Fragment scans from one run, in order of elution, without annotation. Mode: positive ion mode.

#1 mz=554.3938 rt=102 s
peak;m/z;Int.
1;184.073;0.119
2;478.330;0.080
3;496.340;1.000
4;554.395;0.140

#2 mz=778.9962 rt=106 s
peak;m/z;Int.
1;104.108;0.051
2;459.248;0.154
3;485.262;0.138
4;485.285;0.077
5;518.323;0.876
6;519.320;0.054
7;522.357;0.031
8;544.339;1.000
9;616.181;0.058
10;616.216;0.050
11;617.154;0.049
12;617.188;0.037
13;719.281;0.034
14;719.306;0.076

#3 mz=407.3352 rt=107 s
peak;m/z;Int.
1;89.059;0.570
2;89.113;0.289
3;129.048;0.174
4;133.085;1.000
5;151.092;0.125
6;177.120;0.271
7;224.058;0.153
8;239.137;0.473
9;239.153;0.935
10;265.204;0.249
11;322.182;0.366

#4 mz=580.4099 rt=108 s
peak;m/z;Int.
1;184.073;0.115
2;504.347;0.083
3;522.358;1.000
4;580.411;0.138

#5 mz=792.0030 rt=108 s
peak;m/z;Int.
1;89.061;0.054
2;133.084;0.136
3;177.111;0.105
4;221.141;0.055
5;265.165;0.052
6;459.247;0.104
7;485.256;0.268
8;518.327;0.412
9;536.362;0.048
10;544.342;1.000
11;548.323;0.044
12;591.358;0.238
13;591.381;0.077
14;592.366;0.578
15;593.379;0.065
16;774.556;0.052
17;774.591;0.056
18;791.998;0.391

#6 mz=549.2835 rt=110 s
peak;m/z;Int.
1;59.062;0.202
2;184.073;1.000
3;185.075;0.250
4;490.246;0.054
5;504.344;0.048
6;531.361;0.129
7;549.276;0.722

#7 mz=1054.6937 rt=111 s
peak;m/z;Int.
1;485.263;0.005
2;522.355;0.072
3;532.335;0.028
4;533.330;0.016
5;533.350;0.015
6;544.342;0.056
7;545.340;0.029
8;1043.709;0.124
9;1054.692;1.000

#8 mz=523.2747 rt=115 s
peak;m/z;Int.
1;59.062;0.061
2;86.096;0.032
3;104.107;0.215
4;105.109;0.061
5;124.999;0.049
6;184.073;1.000
7;185.076;0.286
8;340.293;0.050
9;505.349;0.590
10;521.701;0.052

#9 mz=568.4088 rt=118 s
peak;m/z;Int.
1;184.073;0.113
2;492.345;0.064
3;510.357;1.000
4;568.411;0.170

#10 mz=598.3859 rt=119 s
peak;m/z;Int.
1;104.104;0.025
2;184.072;0.178
3;255.232;0.016
4;435.242;0.086
5;493.364;0.017
6;510.350;0.157
7;511.358;0.498
8;516.362;0.026
9;532.352;0.030
10;538.343;0.053
11;538.367;0.036
12;580.357;0.017
13;580.383;0.041
14;580.409;0.023
15;581.162;0.028
16;598.385;1.000

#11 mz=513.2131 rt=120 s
peak;m/z;Int.
1;184.073;0.075
2;185.075;0.046
3;186.078;0.060
4;457.154;1.000
5;495.352;0.037
6;513.213;0.488

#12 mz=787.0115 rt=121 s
peak;m/z;Int.
1;473.263;0.133
2;510.354;0.096
3;511.358;0.037
4;532.336;1.000
5;533.343;0.060
6;787.014;0.305

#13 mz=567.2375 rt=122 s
peak;m/z;Int.
1;59.063;0.143
2;104.109;0.015
3;119.088;0.010
4;447.283;0.090
5;507.246;0.032
6;507.326;0.028
7;508.247;0.028
8;508.369;0.012
9;508.386;0.024
10;509.370;0.024
11;509.394;0.096
12;523.210;0.012
13;526.222;0.047
14;526.245;0.046
15;526.258;0.027
16;532.346;0.012
17;549.324;0.029
18;567.241;1.000

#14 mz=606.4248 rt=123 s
peak;m/z;Int.
1;104.109;0.044
2;184.072;0.189
3;530.367;0.099
4;532.340;0.050
5;546.635;0.039
6;548.370;1.000
7;589.303;0.030

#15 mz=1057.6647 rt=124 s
peak;m/z;Int.
1;510.357;0.138
2;524.369;0.066
3;525.375;0.130
4;526.385;0.152
5;527.379;0.044
6;527.401;0.060
7;531.278;0.267
8;532.281;0.367
9;532.345;0.054
10;548.310;0.467
11;548.364;0.094
12;549.308;0.201
13;553.254;0.058
14;554.256;0.082
15;555.279;0.035
16;569.230;1.000
17;569.284;0.040
18;997.487;0.043

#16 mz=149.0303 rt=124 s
peak;m/z;Int.
1;65.040;0.868
2;93.034;0.517
3;121.028;1.000

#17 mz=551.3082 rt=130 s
peak;m/z;Int.
1;119.085;0.157
2;120.087;0.118
3;121.092;0.033
4;264.130;0.031
5;265.133;0.035
6;399.208;0.038
7;400.212;0.033
8;533.273;0.033
9;534.285;1.000
10;551.310;0.215

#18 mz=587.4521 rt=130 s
peak;m/z;Int.
1;99.095;0.287
2;101.111;0.137
3;309.136;0.096
4;471.094;0.325
5;475.066;0.238
6;488.239;0.060
7;527.214;0.094
8;527.350;0.094
9;529.451;0.063
10;530.259;0.188
11;531.118;1.000
12;531.144;0.508
13;543.198;0.159
14;546.353;0.244
15;551.223;0.096
16;570.327;0.293
17;570.409;0.065
18;587.460;0.286

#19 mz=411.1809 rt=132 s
peak;m/z;Int.
1;89.064;0.030
2;105.072;0.035
3;133.065;0.482
4;133.086;0.024
5;221.138;0.017
6;243.092;0.025
7;243.103;0.040
8;261.108;0.028
9;296.171;0.015
10;296.187;0.033
11;304.705;0.064
12;310.155;0.015
13;310.178;0.118
14;329.239;0.021
15;351.227;0.167
16;351.262;0.016
17;370.180;0.017
18;411.179;1.000

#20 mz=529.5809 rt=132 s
peak;m/z;Int.
1;113.096;0.351
2;133.072;0.097
3;184.068;0.114
4;335.181;0.461
5;341.308;1.000
6;361.092;0.106
7;417.153;0.114
8;417.170;0.286
9;470.294;0.515
10;470.317;0.697
11;473.117;0.122
12;473.199;0.547
13;485.327;0.308
14;511.185;0.063
15;512.186;0.253
16;512.202;0.127
17;512.218;0.601
18;512.421;0.063

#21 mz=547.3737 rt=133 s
peak;m/z;Int.
1;59.062;0.165
2;146.981;0.236
3;341.306;0.091
4;342.307;0.350
5;487.279;0.132
6;488.284;1.000
7;531.272;0.044

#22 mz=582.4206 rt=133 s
peak;m/z;Int.
1;184.073;0.323
2;506.369;0.037
3;524.372;1.000
4;582.423;0.242

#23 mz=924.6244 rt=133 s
peak;m/z;Int.
1;195.122;0.216
2;377.325;0.556
3;394.353;1.000
4;531.268;0.033
5;546.353;0.036
6;924.624;0.239

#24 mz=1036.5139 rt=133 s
peak;m/z;Int.
1;119.085;0.036
2;397.201;0.061
3;531.275;1.000
4;548.301;0.438
5;1036.516;0.474

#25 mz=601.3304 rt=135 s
peak;m/z;Int.
1;71.061;0.121
2;184.073;0.037
3;263.136;0.009
4;345.205;0.098
5;345.220;0.034
6;460.228;0.009
7;460.249;0.009
8;487.266;0.006
9;487.285;0.013
10;532.296;0.007
11;533.278;0.054
12;541.167;0.007
13;541.214;0.010
14;546.364;0.039
15;553.259;0.019
16;553.284;0.007
17;560.416;0.010
18;601.331;1.000

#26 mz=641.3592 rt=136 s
peak;m/z;Int.
1;111.092;0.485
2;301.217;0.017
3;363.288;0.037
4;524.365;0.076
5;524.380;0.051
6;531.276;0.037
7;546.355;0.023
8;547.347;0.015
9;547.374;0.038
10;581.408;0.016
11;581.425;0.023
12;641.358;1.000

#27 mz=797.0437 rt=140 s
peak;m/z;Int.
1;184.072;0.046
2;487.280;0.149
3;506.364;0.045
4;524.374;0.730
5;546.356;1.000
6;797.045;0.197

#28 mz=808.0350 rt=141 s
peak;m/z;Int.
1;487.283;0.183
2;546.356;1.000
3;808.038;0.317

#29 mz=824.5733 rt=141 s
peak;m/z;Int.
1;465.240;0.141
2;487.280;0.108
3;546.356;0.667
4;568.333;0.053
5;824.578;1.000

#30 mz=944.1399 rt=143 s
peak;m/z;Int.
1;104.107;0.058
2;487.272;0.018
3;487.285;0.034
4;530.376;0.019
5;546.353;0.392
6;547.362;0.021
7;562.327;0.017
8;816.019;0.215
9;816.533;0.013
10;840.552;0.013
11;901.466;0.020
12;937.524;0.013
13;941.117;0.012
14;944.143;1.000

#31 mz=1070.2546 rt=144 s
peak;m/z;Int.
1;487.282;0.203
2;488.285;0.061
3;546.355;1.000
4;547.359;0.445

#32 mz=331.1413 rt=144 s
peak;m/z;Int.
1;91.053;0.046
2;92.058;0.042
3;98.983;0.049
4;119.085;0.059
5;149.022;0.085
6;150.026;0.048
7;205.100;0.158
8;206.099;0.045
9;220.124;0.752
10;225.063;0.062
11;235.149;0.750
12;236.116;0.124
13;237.163;0.080
14;251.141;0.076
15;313.142;0.059
16;313.274;0.044
17;314.147;0.139
18;331.145;1.000

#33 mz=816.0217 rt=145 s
peak;m/z;Int.
1;104.106;0.056
2;487.277;0.045
3;503.256;0.134
4;546.355;0.381
5;562.329;1.000
6;816.026;0.461

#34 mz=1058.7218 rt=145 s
peak;m/z;Int.
1;524.373;0.208
2;546.355;0.110
3;1047.742;1.000
4;1048.741;0.057
5;1058.728;0.897

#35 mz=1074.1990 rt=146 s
peak;m/z;Int.
1;524.372;0.032
2;525.377;0.005
3;546.357;0.020
4;547.357;0.013
5;550.387;0.014
6;1011.571;0.007
7;1069.708;0.011
8;1069.746;0.006
9;1070.724;0.018
10;1070.792;0.006
11;1071.744;0.010
12;1074.204;1.000

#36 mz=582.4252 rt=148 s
peak;m/z;Int.
1;184.073;0.109
2;506.363;0.088
3;524.372;1.000
4;582.426;0.135

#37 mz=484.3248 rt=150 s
peak;m/z;Int.
1;235.148;0.047
2;311.314;0.044
3;312.317;0.094
4;332.145;0.073
5;341.308;0.325
6;342.303;0.251
7;343.314;1.000
8;364.276;0.035
9;422.274;0.033
10;423.285;0.084
11;449.361;0.074
12;466.316;0.462
13;467.218;0.033
14;467.239;0.087
15;467.333;0.067
16;467.370;0.115
17;467.390;0.046

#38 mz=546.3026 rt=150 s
peak;m/z;Int.
1;104.107;0.152
2;146.981;0.076
3;341.307;0.137
4;443.256;0.038
5;487.281;1.000
6;544.615;0.043

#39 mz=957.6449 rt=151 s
peak;m/z;Int.
1;546.352;0.150
2;547.349;0.051
3;547.374;0.031
4;616.181;0.587
5;617.185;1.000
6;674.232;0.157
7;675.233;0.414
8;816.525;0.047
9;899.472;0.048
10;957.648;0.625

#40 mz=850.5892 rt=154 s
peak;m/z;Int.
1;213.142;0.027
2;214.153;0.086
3;465.236;0.129
4;487.284;0.098
5;520.273;0.053
6;525.183;0.047
7;531.278;0.034
8;546.355;0.404
9;568.335;0.079
10;581.238;0.108
11;637.301;0.086
12;637.324;0.049
13;659.262;0.071
14;659.295;0.270
15;660.298;0.059
16;790.484;0.033
17;791.449;0.040
18;850.580;1.000

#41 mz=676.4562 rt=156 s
peak;m/z;Int.
1;184.073;0.067
2;616.180;1.000
3;676.457;0.392

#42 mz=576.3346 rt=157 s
peak;m/z;Int.
1;119.085;0.234
2;133.066;0.048
3;184.073;0.039
4;263.127;0.094
5;397.201;0.096
6;411.184;0.063
7;531.275;1.000
8;576.336;0.888

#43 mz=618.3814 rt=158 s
peak;m/z;Int.
1;88.112;0.272
2;119.084;0.012
3;531.277;0.073
4;559.160;0.015
5;601.316;0.010
6;618.381;1.000

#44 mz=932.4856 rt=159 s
peak;m/z;Int.
1;581.245;0.090
2;637.310;1.000
3;654.336;0.544
4;932.491;0.124

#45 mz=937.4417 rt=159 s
peak;m/z;Int.
1;301.142;0.406
2;659.291;0.973
3;937.447;1.000

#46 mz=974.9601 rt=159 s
peak;m/z;Int.
1;581.240;0.121
2;637.309;1.000
3;638.308;0.109
4;639.314;0.062
5;654.330;0.241
6;655.335;0.034
7;659.290;0.657
8;660.294;0.049
9;966.449;0.051
10;974.966;0.876

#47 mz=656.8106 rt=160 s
peak;m/z;Int.
1;525.181;0.073
2;526.188;0.038
3;527.188;0.080
4;581.244;0.321
5;582.242;0.086
6;583.251;0.370
7;637.308;0.972
8;638.312;0.035
9;639.316;1.000
10;640.317;0.126
11;648.299;0.037
12;654.334;0.171
13;656.812;0.332

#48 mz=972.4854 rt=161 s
peak;m/z;Int.
1;581.245;0.146
2;637.308;1.000
3;638.313;0.101
4;654.335;0.479
5;655.335;0.031
6;972.487;0.325

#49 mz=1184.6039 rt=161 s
peak;m/z;Int.
1;397.201;0.068
2;411.181;0.036
3;531.275;1.000
4;548.303;0.156
5;637.308;0.092
6;654.334;0.043
7;1184.607;0.403

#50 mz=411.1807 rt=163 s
peak;m/z;Int.
1;59.060;0.064
2;105.071;0.047
3;133.064;0.633
4;197.126;0.056
5;197.137;0.030
6;243.112;0.042
7;309.210;0.193
8;310.213;0.977
9;328.225;0.039
10;328.239;0.029
11;370.225;0.035
12;370.242;0.080
13;375.370;0.042
14;393.321;0.043
15;393.343;0.054
16;394.352;0.111
17;394.376;0.043
18;411.184;1.000

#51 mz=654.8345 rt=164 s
peak;m/z;Int.
1;337.025;0.047
2;393.087;0.041
3;525.182;0.142
4;581.245;0.507
5;582.250;0.115
6;637.308;1.000
7;638.313;0.415

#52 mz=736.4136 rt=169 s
peak;m/z;Int.
1;100.112;0.048
2;184.071;0.023
3;379.282;0.465
4;380.286;0.419
5;531.272;0.017
6;553.389;0.027
7;616.178;0.043
8;617.181;0.081
9;617.219;0.034
10;618.167;0.075
11;618.191;0.096
12;630.154;0.018
13;634.190;0.052
14;640.153;0.021
15;676.244;0.088
16;676.422;0.040
17;677.376;0.037
18;736.419;1.000

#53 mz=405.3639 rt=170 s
peak;m/z;Int.
1;59.060;1.000
2;301.136;0.460
3;323.228;0.476
4;361.005;0.126

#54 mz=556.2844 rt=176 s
peak;m/z;Int.
1;159.080;0.164
2;175.015;0.037
3;231.078;0.045
4;483.199;0.100
5;539.257;1.000
6;556.281;0.159

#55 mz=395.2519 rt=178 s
peak;m/z;Int.
1;59.065;0.015
2;88.113;0.012
3;117.104;0.082
4;117.144;0.028
5;217.063;0.029
6;244.966;0.031
7;244.988;0.010
8;321.211;0.252
9;335.146;0.012
10;335.216;0.071
11;335.233;0.048
12;377.131;0.147
13;377.342;0.026
14;395.258;1.000

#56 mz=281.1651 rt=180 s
peak;m/z;Int.
1;122.030;0.038
2;149.023;0.579
3;150.026;0.876
4;151.027;1.000
5;206.093;0.083
6;207.092;0.207
7;281.166;0.234

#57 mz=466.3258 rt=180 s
peak;m/z;Int.
1;89.060;0.071
2;133.083;0.100
3;177.108;0.037
4;239.151;0.283
5;267.176;0.086
6;294.316;0.242
7;302.146;0.050
8;312.329;0.162
9;392.290;0.085
10;413.350;0.066
11;423.278;0.042
12;431.348;0.034
13;448.308;0.065
14;448.327;0.103
15;449.357;0.030
16;449.380;0.079
17;449.393;0.140
18;466.333;1.000

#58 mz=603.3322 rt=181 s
peak;m/z;Int.
1;59.061;0.034
2;73.075;0.006
3;183.040;0.008
4;184.072;0.016
5;228.999;0.012
6;229.012;0.007
7;324.228;0.011
8;325.265;0.016
9;379.108;0.014
10;379.123;0.006
11;435.167;0.102
12;435.187;0.045
13;481.159;0.010
14;545.261;0.010
15;545.287;0.031
16;601.400;0.007
17;603.336;1.000

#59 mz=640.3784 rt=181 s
peak;m/z;Int.
1;101.061;0.012
2;102.128;0.163
3;361.276;0.011
4;537.195;0.053
5;623.505;0.057
6;640.386;1.000

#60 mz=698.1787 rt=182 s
peak;m/z;Int.
1;521.143;0.130
2;594.169;0.178
3;638.161;1.000
4;638.306;0.062
5;656.175;0.160
6;698.183;0.638

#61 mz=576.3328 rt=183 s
peak;m/z;Int.
1;119.085;0.217
2;133.064;0.043
3;263.126;0.093
4;280.159;0.042
5;307.123;0.037
6;397.200;0.115
7;411.183;0.088
8;531.276;1.000
9;576.335;0.710

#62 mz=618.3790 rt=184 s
peak;m/z;Int.
1;88.075;0.014
2;88.112;0.299
3;119.084;0.015
4;435.168;0.014
5;531.273;0.069
6;559.172;0.033
7;618.378;1.000

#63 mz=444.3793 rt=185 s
peak;m/z;Int.
1;59.062;0.272
2;185.115;0.042
3;297.230;0.023
4;324.213;0.043
5;324.235;0.061
6;367.265;0.026
7;409.394;0.021
8;427.377;0.049
9;444.382;1.000

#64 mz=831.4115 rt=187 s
peak;m/z;Int.
1;301.139;0.155
2;553.258;1.000
3;831.412;0.256

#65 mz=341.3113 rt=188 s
peak;m/z;Int.
1;59.062;0.690
2;85.065;0.084
3;88.113;0.034
4;91.053;0.045
5;152.061;0.114
6;165.071;0.073
7;214.955;0.064
8;228.089;0.058
9;229.039;0.133
10;247.055;0.068
11;265.072;0.033
12;296.955;0.032
13;301.144;0.435
14;323.228;0.230
15;323.298;0.045
16;324.186;0.035
17;324.303;0.044
18;341.312;1.000

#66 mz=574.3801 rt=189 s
peak;m/z;Int.
1;149.022;0.416
2;205.084;0.367
3;279.159;1.000
4;296.185;0.043
5;515.313;0.085
6;574.384;0.426

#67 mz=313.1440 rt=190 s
peak;m/z;Int.
1;65.047;0.048
2;91.054;0.927
3;121.026;0.066
4;149.021;1.000
5;183.103;0.036
6;205.088;0.436
7;239.068;0.031
8;252.992;0.032
9;272.119;0.033
10;277.177;0.044
11;281.242;0.034
12;295.184;0.034
13;295.241;0.057
14;313.144;0.745

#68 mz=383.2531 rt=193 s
peak;m/z;Int.
1;301.142;0.042
2;323.227;1.000
3;341.236;0.040
4;383.255;0.752

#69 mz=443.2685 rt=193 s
peak;m/z;Int.
1;309.211;0.702
2;323.226;0.876
3;341.237;0.042
4;383.248;0.330
5;443.267;1.000

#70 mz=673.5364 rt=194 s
peak;m/z;Int.
1;329.243;1.000
2;367.283;0.198
3;389.264;0.060
4;673.538;0.687

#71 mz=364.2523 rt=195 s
peak;m/z;Int.
1;254.254;0.035
2;255.259;0.078
3;323.226;1.000
4;329.296;0.582
5;341.238;0.036
6;347.308;0.385
7;364.250;0.076

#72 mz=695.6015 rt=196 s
peak;m/z;Int.
1;350.309;0.040
2;351.309;1.000
3;580.541;0.169
4;695.602;0.356

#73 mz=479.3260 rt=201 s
peak;m/z;Int.
1;59.063;0.203
2;88.112;0.399
3;89.115;0.090
4;176.066;0.012
5;201.076;0.013
6;217.117;0.018
7;301.143;0.015
8;309.206;0.014
9;391.285;0.038
10;443.374;0.024
11;461.387;0.069
12;479.325;1.000

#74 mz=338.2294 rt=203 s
peak;m/z;Int.
1;59.062;1.000
2;60.064;0.196
3;60.082;0.202
4;149.024;0.082
5;256.265;0.057
6;279.097;0.051
7;279.162;0.081
8;321.272;0.054

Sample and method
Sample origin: Mus musculus
Material: plasma
Strain: C57BL/6
Time: 24 weeks of age
Treatment: high-fat diet, diet reversed to control
Project: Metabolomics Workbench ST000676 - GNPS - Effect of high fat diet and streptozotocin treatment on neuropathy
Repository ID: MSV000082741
